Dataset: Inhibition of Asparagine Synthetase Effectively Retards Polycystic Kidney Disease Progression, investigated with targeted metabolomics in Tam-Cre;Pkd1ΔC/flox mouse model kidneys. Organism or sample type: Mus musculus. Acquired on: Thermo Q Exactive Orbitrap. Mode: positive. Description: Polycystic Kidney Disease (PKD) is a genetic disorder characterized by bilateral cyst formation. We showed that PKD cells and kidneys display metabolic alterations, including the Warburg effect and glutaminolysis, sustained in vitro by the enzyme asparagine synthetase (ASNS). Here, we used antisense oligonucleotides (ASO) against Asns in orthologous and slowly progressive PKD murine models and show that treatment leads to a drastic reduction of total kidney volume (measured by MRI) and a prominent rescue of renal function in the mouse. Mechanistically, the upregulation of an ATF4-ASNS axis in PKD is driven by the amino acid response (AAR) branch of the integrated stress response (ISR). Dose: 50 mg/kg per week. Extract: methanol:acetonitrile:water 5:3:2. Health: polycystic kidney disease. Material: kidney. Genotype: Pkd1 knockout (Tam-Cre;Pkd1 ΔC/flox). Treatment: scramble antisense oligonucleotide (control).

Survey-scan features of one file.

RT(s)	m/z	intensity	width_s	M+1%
53	361.530	6.9e4	2	52
53	261.144	6.6e4	2	-
53	190.071	6.5e4	2	-
53	322.107	2.3e5	2	-
53	205.064	1.7e5	2	-
53	338.102	6.8e4	2	-
53	630.071	6.2e4	10	-
53	261.058	3.7e5	4	-
53	284.099	1.2e5	2	-
53	204.087	9.9e4	13	-
53	90.008	8.2e4	3	-
53	405.009	2.2e5	12	11
53	291.070	1.2e5	2	-
53	186.076	5.3e4	10	-
54	99.014	2.8e5	6	-
54	190.988	2.7e5	14	-
54	142.966	1.2e5	14	-
54	307.044	6.7e4	3	-
54	214.004	1.3e5	14	-
54	249.054	9.2e4	11	-
55	213.980	1.5e5	9	-
55	168.013	6.8e4	14	-
55	173.977	5.1e4	14	-
55	86.097	5.5e5	10	-
55	244.998	1.1e5	8	-
56	126.972	1.8e5	16	-
56	170.982	1.4e5	14	-
57	176.038	1.5e5	8	-
57	110.522	9.6e4	5	-
59	99.014	2.5e5	2	-
60	110.522	1.0e5	6	-
60	258.977	8.2e4	8	-
60	276.144	7.4e4	3	-
60	235.961	6.4e4	7	-
60	257.007	5.5e4	9	-
62	162.058	3.4e5	9	6
62	260.149	1.1e5	3	-
62	374.138	5.7e4	2	-
62	194.118	5.3e4	5	-
62	314.091	9.3e4	2	-
